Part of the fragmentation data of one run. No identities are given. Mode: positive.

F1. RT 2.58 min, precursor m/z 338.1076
-----
197.0114 / 18,
215.0231 / 10,
258.8977 / 18,
258.9640 / 17,
269.9259 / 10,
270.9212 / 10,
276.9068 / 25,
290.8985 / 33,
294.9175 / 100,
295.9152 / 15,
296.9189 / 14,
308.9122 / 22,
312.9294 / 49,
313.2084 / 12,
313.9253 / 10,
314.9299 / 13,
317.9337 / 15,
331.2112 / 13,
338.1097 / 73
-----

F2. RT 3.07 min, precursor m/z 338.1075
-----
215.0201 / 12,
258.9608 / 18,
269.9243 / 19,
276.9093 / 37,
276.9746 / 20,
290.8965 / 36,
294.9188 / 91,
295.9179 / 34,
296.9136 / 21,
299.9039 / 12,
308.9006 / 14,
312.9274 / 73,
313.9290 / 14,
338.1056 / 100
-----

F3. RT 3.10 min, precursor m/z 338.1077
-----
215.0220 / 32,
258.9646 / 14,
276.9066 / 13,
278.9065 / 15,
290.8971 / 13,
294.9194 / 100,
295.9183 / 16,
308.9041 / 25,
312.9291 / 70,
313.9223 / 10,
314.9289 / 11,
338.1086 / 97
-----

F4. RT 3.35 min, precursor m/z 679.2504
-----
337.1038 / 53,
338.1069 / 12,
365.1363 / 100,
366.1412 / 25,
367.1438 / 4
-----

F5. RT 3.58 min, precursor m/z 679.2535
-----
243.0986 / 3,
337.1047 / 75,
338.1114 / 12,
365.0842 / 5,
365.1363 / 100,
366.1410 / 22
-----

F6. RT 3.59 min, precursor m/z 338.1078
-----
197.0122 / 9,
215.0208 / 14,
258.9623 / 12,
276.9050 / 23,
290.8978 / 11,
294.9190 / 68,
295.9176 / 12,
296.9175 / 8,
308.9123 / 14,
312.9272 / 59,
338.1089 / 100
-----

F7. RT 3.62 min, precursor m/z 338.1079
-----
105.0345 / 10,
197.0083 / 10,
215.0237 / 9,
258.9630 / 17,
267.9139 / 8,
269.9109 / 8,
276.9055 / 24,
290.9009 / 17,
294.9178 / 65,
295.9147 / 11,
296.9154 / 14,
308.9012 / 9,
312.9249 / 44,
313.9300 / 15,
314.9306 / 12,
338.1089 / 100
-----

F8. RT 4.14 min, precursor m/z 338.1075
-----
179.0032 / 11,
215.0206 / 10,
258.8957 / 9,
258.9633 / 8,
269.9225 / 8,
290.8954 / 11,
294.9156 / 46,
296.9231 / 7,
299.9010 / 9,
308.9091 / 15,
312.9273 / 41,
314.9279 / 12,
317.9342 / 8,
338.1082 / 100
-----

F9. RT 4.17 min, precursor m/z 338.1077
-----
258.9016 / 9,
258.9685 / 13,
269.9176 / 14,
276.9064 / 17,
282.8832 / 9,
290.8980 / 15,
291.8947 / 9,
294.9191 / 57,
308.9041 / 20,
312.9301 / 46,
314.9313 / 12,
335.9458 / 8,
338.1067 / 100
-----

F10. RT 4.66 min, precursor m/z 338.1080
-----
149.0593 / 13,
260.9149 / 11,
267.9150 / 11,
276.9025 / 15,
294.9184 / 76,
296.9163 / 26,
308.9050 / 23,
312.9265 / 45,
338.1073 / 100
-----

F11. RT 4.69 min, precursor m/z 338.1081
-----
215.0202 / 14,
258.9544 / 13,
276.9169 / 16,
294.9169 / 73,
308.9093 / 19,
309.9032 / 12,
312.9300 / 44,
313.9335 / 22,
338.1064 / 100
-----

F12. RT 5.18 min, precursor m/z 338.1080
-----
197.0183 / 13,
258.9610 / 14,
277.9134 / 13,
290.8951 / 19,
294.8854 / 14,
294.9160 / 36,
299.9074 / 17,
308.9074 / 26,
312.9306 / 31,
338.1054 / 100
-----

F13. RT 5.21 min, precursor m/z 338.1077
-----
105.0312 / 11,
197.0136 / 12,
215.0216 / 20,
269.9189 / 24,
276.9045 / 12,
290.8970 / 13,
294.9163 / 41,
312.9261 / 21,
338.1076 / 100
-----

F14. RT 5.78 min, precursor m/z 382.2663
-----
171.0622 / 100,
172.0623 / 17,
173.0769 / 32,
329.8836 / 17,
382.2650 / 66
-----

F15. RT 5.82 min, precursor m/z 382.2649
-----
98.9870 / 4,
171.0625 / 100,
172.0666 / 8,
173.0782 / 26,
382.2646 / 61
-----

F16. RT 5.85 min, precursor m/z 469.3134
-----
171.0608 / 6,
259.1151 / 42,
260.1183 / 6,
365.2669 / 4,
428.8633 / 4,
469.3129 / 100
-----

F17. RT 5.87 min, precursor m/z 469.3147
-----
171.0620 / 6,
173.0791 / 6,
215.0956 / 3,
259.1161 / 27,
261.1266 / 3,
356.9086 / 2,
469.3147 / 100
-----

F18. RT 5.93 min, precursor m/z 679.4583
-----
337.1051 / 25,
338.1099 / 4,
365.1358 / 50,
366.1373 / 10,
679.4619 / 100
-----

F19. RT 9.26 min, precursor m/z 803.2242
-----
226.9534 / 3,
409.2759 / 3,
438.2892 / 4,
583.4008 / 3,
800.9197 / 2,
803.2219 / 100
-----

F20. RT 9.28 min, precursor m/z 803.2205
-----
226.9500 / 4,
438.2924 / 4,
467.3101 / 2,
803.2231 / 100
-----

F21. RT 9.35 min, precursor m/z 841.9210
-----
87.0484 / 3,
157.1059 / 3,
226.9509 / 27,
362.9261 / 7,
380.2458 / 3,
430.9178 / 5,
467.3090 / 5,
496.3191 / 3,
838.5623 / 3,
841.9184 / 100
-----

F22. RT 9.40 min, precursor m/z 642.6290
-----
322.8643 / 11,
335.3423 / 25,
336.3431 / 6,
362.8622 / 6,
390.8515 / 22,
430.8467 / 14,
642.6309 / 100
-----

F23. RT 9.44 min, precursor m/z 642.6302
-----
240.9205 / 7,
308.2982 / 5,
322.8694 / 6,
335.3419 / 17,
336.3492 / 6,
337.1069 / 4,
362.8597 / 9,
390.8517 / 8,
458.8385 / 6,
642.6298 / 100
-----

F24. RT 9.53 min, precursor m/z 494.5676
-----
90.9762 / 14,
158.9639 / 20,
226.9500 / 14,
241.9120 / 3,
242.8439 / 3,
270.3157 / 3,
342.8442 / 4,
382.8367 / 3,
400.8440 / 9,
492.5487 / 6,
494.5650 / 100
-----

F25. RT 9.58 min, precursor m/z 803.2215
-----
117.0897 / 1,
175.1322 / 1,
226.9510 / 3,
380.2478 / 1,
409.2594 / 1,
409.7707 / 2,
438.2892 / 1,
467.8094 / 1,
496.3293 / 2,
505.3340 / 1,
524.8408 / 1,
525.3530 / 2,
525.8509 / 1,
554.3758 / 2,
554.8892 / 1,
583.3919 / 1,
612.4052 / 1,
621.4260 / 1,
803.2241 / 100
-----

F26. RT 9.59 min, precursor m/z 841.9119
-----
158.9658 / 4,
226.9505 / 16,
294.9471 / 2,
362.9243 / 9,
371.2415 / 2,
430.9131 / 6,
447.3015 / 2,
468.3146 / 2,
498.9008 / 3,
525.3474 / 2,
525.8538 / 3,
640.7538 / 2,
838.3591 / 2,
838.5660 / 2,
838.9680 / 3,
839.5703 / 2,
839.7438 / 2,
841.9197 / 100
-----

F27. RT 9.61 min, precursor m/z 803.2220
-----
117.0909 / 1,
157.1025 / 1,
158.9656 / 1,
175.1311 / 1,
186.1227 / 1,
226.9501 / 2,
380.2437 / 1,
409.2679 / 1,
438.2881 / 1,
447.2931 / 1,
467.3087 / 3,
467.8073 / 1,
496.3280 / 1,
496.8432 / 1,
505.3273 / 1,
525.3485 / 2,
525.8554 / 1,
612.4139 / 1,
670.4578 / 1,
737.5148 / 1,
795.5523 / 1,
803.2247 / 100
-----

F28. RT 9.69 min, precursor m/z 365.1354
-----
90.9766 / 100,
158.9637 / 45,
184.8879 / 8,
226.9500 / 28,
300.8890 / 8,
365.1356 / 72
-----

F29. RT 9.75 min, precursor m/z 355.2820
-----
80.9489 / 14,
90.9788 / 8,
216.9205 / 10,
355.2825 / 100
-----

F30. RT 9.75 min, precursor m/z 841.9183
-----
90.9771 / 2,
158.9650 / 7,
226.9522 / 26,
294.9412 / 3,
362.9265 / 9,
380.2502 / 2,
409.2714 / 2,
430.9138 / 7,
438.2870 / 2,
554.3862 / 2,
616.7930 / 2,
737.5071 / 2,
838.3702 / 2,
838.5597 / 4,
838.7543 / 3,
838.9679 / 4,
839.1517 / 2,
841.9191 / 100
-----

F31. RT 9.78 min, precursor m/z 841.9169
-----
87.0451 / 2,
90.9750 / 2,
158.9640 / 4,
226.9510 / 28,
294.9403 / 3,
362.9275 / 8,
430.9147 / 9,
438.2911 / 3,
467.3083 / 3,
496.3290 / 3,
496.8309 / 3,
498.9001 / 2,
548.8091 / 4,
566.8289 / 2,
583.9064 / 2,
829.7552 / 2,
838.3597 / 3,
838.5690 / 2,
838.7534 / 2,
838.9576 / 5,
839.1542 / 3,
841.9162 / 100
-----

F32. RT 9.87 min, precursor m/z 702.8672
-----
90.9775 / 8,
158.9649 / 24,
226.9507 / 100,
227.9530 / 7,
294.9358 / 7,
337.1031 / 3,
362.9267 / 24,
365.1335 / 8,
430.9148 / 4,
644.0087 / 4
-----

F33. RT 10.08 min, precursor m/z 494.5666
-----
90.9772 / 8,
158.9637 / 17,
226.9517 / 16,
240.9146 / 2,
242.2850 / 2,
270.3187 / 2,
492.5557 / 2,
494.5662 / 100
-----

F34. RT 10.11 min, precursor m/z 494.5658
-----
90.9770 / 14,
158.9641 / 26,
226.9508 / 14,
492.5489 / 4,
494.5664 / 100
-----

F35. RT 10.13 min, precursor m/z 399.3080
-----
107.9678 / 4,
129.9865 / 18,
399.3091 / 100
-----

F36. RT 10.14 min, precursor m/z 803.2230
-----
90.9764 / 1,
117.0905 / 1,
158.9642 / 1,
226.9506 / 5,
265.9596 / 1,
351.2214 / 1,
351.7226 / 1,
389.2507 / 1,
409.2703 / 1,
438.2899 / 1,
467.3050 / 2,
467.8116 / 1,
488.8045 / 1,
496.8339 / 1,
583.3986 / 2,
612.4153 / 1,
612.9199 / 1,
774.3056 / 1,
800.5363 / 1,
800.7414 / 1,
800.9456 / 1,
803.2245 / 100
-----

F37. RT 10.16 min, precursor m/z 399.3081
-----
90.9756 / 4,
129.9876 / 19,
397.2903 / 4,
399.3073 / 100
-----

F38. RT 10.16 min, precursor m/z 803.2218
-----
117.0901 / 1,
158.9625 / 2,
226.9512 / 6,
265.9625 / 1,
380.2463 / 1,
438.2909 / 1,
438.7965 / 1,
467.3076 / 1,
496.3256 / 1,
496.8351 / 1,
525.3505 / 2,
554.3770 / 1,
554.8730 / 1,
583.3962 / 2,
621.4371 / 1,
774.3257 / 1,
791.9420 / 1,
792.1368 / 1,
795.5347 / 1,
800.5408 / 1,
800.7427 / 1,
803.2242 / 100
-----

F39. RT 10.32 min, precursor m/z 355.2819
-----
80.9483 / 12,
82.9448 / 6,
90.9756 / 17,
158.9667 / 5,
226.9540 / 5,
355.2834 / 100
-----

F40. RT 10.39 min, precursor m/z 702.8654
-----
90.9769 / 7,
158.9640 / 29,
216.9212 / 4,
226.9512 / 100,
294.9381 / 5,
362.9276 / 14,
365.1325 / 3,
430.9130 / 8,
700.6730 / 2,
700.8629 / 3
-----

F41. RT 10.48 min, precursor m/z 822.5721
-----
117.0923 / 2,
129.9892 / 2,
158.9665 / 4,
216.9200 / 3,
218.9197 / 3,
226.9512 / 18,
243.9378 / 2,
352.9013 / 2,
354.9019 / 2,
430.9110 / 2,
786.5513 / 2,
802.8925 / 15,
803.2271 / 14,
803.5648 / 8,
803.8968 / 4,
812.1539 / 3,
812.3525 / 4,
812.5443 / 2,
812.7380 / 2,
820.7716 / 3,
820.9503 / 6,
822.5718 / 100
-----

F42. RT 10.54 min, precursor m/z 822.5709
-----
90.9769 / 2,
158.9630 / 2,
216.9220 / 4,
226.9514 / 8,
243.9418 / 2,
265.9622 / 2,
352.8949 / 2,
409.2690 / 2,
420.8852 / 2,
438.2924 / 2,
525.3614 / 2,
554.8687 / 2,
583.4057 / 2,
802.8955 / 5,
803.2244 / 10,
803.5626 / 6,
803.8904 / 2,
811.9442 / 2,
812.1493 / 3,
820.7335 / 2,
820.9556 / 5,
822.5732 / 100
-----

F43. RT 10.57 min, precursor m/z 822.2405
-----
117.0884 / 2,
158.9639 / 6,
216.9253 / 7,
218.9267 / 2,
226.9503 / 19,
243.9383 / 2,
352.9021 / 3,
409.2690 / 3,
438.2867 / 2,
438.7887 / 2,
488.8362 / 2,
525.8550 / 2,
554.8681 / 3,
680.4700 / 2,
802.8894 / 7,
803.2242 / 9,
803.5553 / 6,
803.8852 / 4,
812.1415 / 3,
812.3451 / 4,
812.7401 / 4,
822.2350 / 100
-----

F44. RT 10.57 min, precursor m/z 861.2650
-----
90.9759 / 2,
117.0901 / 2,
158.9632 / 4,
216.9232 / 4,
226.9508 / 15,
265.9603 / 3,
352.8972 / 3,
409.2743 / 2,
420.8795 / 3,
496.8367 / 2,
803.2101 / 2,
841.5836 / 3,
841.9202 / 4,
842.2565 / 3,
858.7651 / 2,
859.5864 / 2,
861.2686 / 100
-----

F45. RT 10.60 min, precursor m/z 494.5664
-----
90.9766 / 8,
158.9637 / 16,
226.9498 / 12,
270.3214 / 1,
492.5513 / 2,
494.5659 / 100
-----

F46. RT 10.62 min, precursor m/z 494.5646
-----
90.9771 / 11,
158.9644 / 19,
226.9507 / 13,
242.2840 / 1,
492.5482 / 1,
494.5656 / 100
-----

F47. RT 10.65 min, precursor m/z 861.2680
-----
158.9611 / 3,
216.9255 / 2,
226.9521 / 13,
265.9620 / 3,
352.9035 / 2,
362.9244 / 2,
420.8900 / 2,
467.8145 / 2,
822.5673 / 3,
841.5854 / 2,
845.0689 / 2,
847.5667 / 2,
858.5748 / 2,
859.5793 / 2,
861.2662 / 100
-----

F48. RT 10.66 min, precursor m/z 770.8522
-----
90.9777 / 4,
129.9866 / 2,
158.9656 / 18,
226.9511 / 100,
227.9488 / 5,
265.9550 / 4,
294.9411 / 7,
362.9257 / 21,
430.9126 / 9,
747.7172 / 2,
753.7068 / 3,
756.3245 / 2,
756.5051 / 8,
756.7060 / 6,
756.9168 / 3
-----

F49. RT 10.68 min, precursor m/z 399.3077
-----
90.9763 / 4,
129.9858 / 15,
265.9585 / 5,
399.3082 / 100
-----

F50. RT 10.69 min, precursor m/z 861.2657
-----
90.9771 / 4,
216.9218 / 4,
226.9512 / 16,
265.9645 / 2,
311.9317 / 2,
352.8915 / 2,
409.2650 / 3,
422.8864 / 2,
496.3375 / 3,
641.4455 / 2,
822.2324 / 2,
841.5869 / 2,
841.9372 / 3,
845.3231 / 3,
861.2673 / 100
-----

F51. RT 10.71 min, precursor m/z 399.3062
-----
90.9754 / 3,
129.9877 / 20,
399.3075 / 100
-----

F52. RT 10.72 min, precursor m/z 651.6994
-----
90.9754 / 2,
158.9654 / 8,
226.9519 / 13,
243.9420 / 6,
337.1045 / 100,
338.1082 / 21,
651.6960 / 42
-----

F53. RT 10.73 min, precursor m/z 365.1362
-----
90.9770 / 100,
105.0319 / 3,
158.9642 / 50,
161.0183 / 3,
184.8911 / 3,
226.9532 / 12,
243.0967 / 3,
365.1368 / 49
-----

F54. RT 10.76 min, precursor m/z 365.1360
-----
90.9770 / 100,
91.9819 / 3,
129.9874 / 5,
158.9629 / 58,
161.0181 / 3,
226.9504 / 28,
365.1351 / 67
-----

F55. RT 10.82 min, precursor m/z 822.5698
-----
90.9759 / 1,
157.1048 / 1,
158.9629 / 2,
216.9215 / 2,
226.9521 / 5,
265.9592 / 2,
409.2659 / 1,
420.8849 / 1,
467.3059 / 1,
496.3271 / 2,
525.3539 / 1,
794.5402 / 1,
803.2173 / 1,
803.5591 / 1,
811.9517 / 1,
812.3451 / 2,
812.5256 / 1,
812.7520 / 1,
819.5548 / 1,
820.7587 / 2,
820.9447 / 3,
822.5716 / 100
-----

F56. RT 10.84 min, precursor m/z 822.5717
-----
158.9647 / 2,
216.9221 / 1,
226.9496 / 5,
265.9634 / 1,
362.9231 / 1,
380.2472 / 1,
467.3094 / 1,
467.8104 / 1,
468.3200 / 1,
496.3307 / 1,
525.3491 / 1,
795.5381 / 1,
802.8950 / 1,
803.2148 / 1,
803.5615 / 1,
811.9312 / 1,
812.1556 / 1,
812.3506 / 1,
812.5452 / 1,
820.7413 / 1,
820.9471 / 2,
822.5717 / 100
-----

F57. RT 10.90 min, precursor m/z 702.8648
-----
90.9773 / 5,
158.9638 / 22,
216.9204 / 2,
226.9510 / 100,
227.9549 / 3,
265.9623 / 3,
294.9392 / 5,
362.9255 / 13,
365.1319 / 4,
430.9176 / 4,
700.8678 / 2,
701.0681 / 4,
701.2719 / 2
-----

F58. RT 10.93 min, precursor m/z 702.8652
-----
90.9761 / 6,
158.9639 / 26,
226.9514 / 100,
227.9535 / 4,
265.9585 / 2,
294.9358 / 4,
362.9248 / 13,
365.1431 / 3,
430.9160 / 6,
701.0773 / 3
-----

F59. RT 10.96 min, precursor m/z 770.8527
-----
90.9766 / 8,
129.9882 / 3,
158.9639 / 21,
197.9767 / 2,
218.9232 / 2,
226.9509 / 100,
227.9552 / 5,
228.9557 / 2,
265.9623 / 4,
294.9370 / 9,
362.9262 / 26,
430.9139 / 14,
745.1067 / 2,
753.5387 / 2,
753.7061 / 2,
756.5107 / 9,
756.7067 / 4,
756.9162 / 5,
757.1185 / 2
-----

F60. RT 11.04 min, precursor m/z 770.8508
-----
90.9767 / 5,
158.9642 / 15,
226.9516 / 100,
227.9567 / 2,
265.9625 / 7,
294.9403 / 8,
362.9261 / 15,
430.9149 / 13,
498.8997 / 3,
756.5060 / 5,
756.7061 / 5,
756.9104 / 3
-----

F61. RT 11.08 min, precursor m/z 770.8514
-----
90.9755 / 4,
158.9640 / 13,
216.9231 / 2,
226.9517 / 100,
227.9537 / 4,
228.9561 / 2,
265.9619 / 3,
294.9381 / 7,
362.9267 / 24,
363.9293 / 2,
430.9102 / 10,
431.9183 / 2,
498.9080 / 2,
744.8947 / 2,
756.3257 / 2,
756.5106 / 4,
756.7167 / 6,
756.8314 / 2,
756.9122 / 6,
757.1174 / 2
-----

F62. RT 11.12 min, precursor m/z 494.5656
-----
90.9767 / 10,
158.9639 / 13,
226.9505 / 11,
242.2844 / 1,
270.3150 / 1,
357.1420 / 1,
492.5470 / 2,
494.5672 / 100
-----

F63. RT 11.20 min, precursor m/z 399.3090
-----
90.9769 / 7,
129.9873 / 12,
158.9632 / 3,
197.9747 / 3,
226.9511 / 3,
265.9588 / 3,
399.3084 / 100
-----

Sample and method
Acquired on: impact
Method: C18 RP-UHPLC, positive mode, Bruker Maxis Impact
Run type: blank
Project: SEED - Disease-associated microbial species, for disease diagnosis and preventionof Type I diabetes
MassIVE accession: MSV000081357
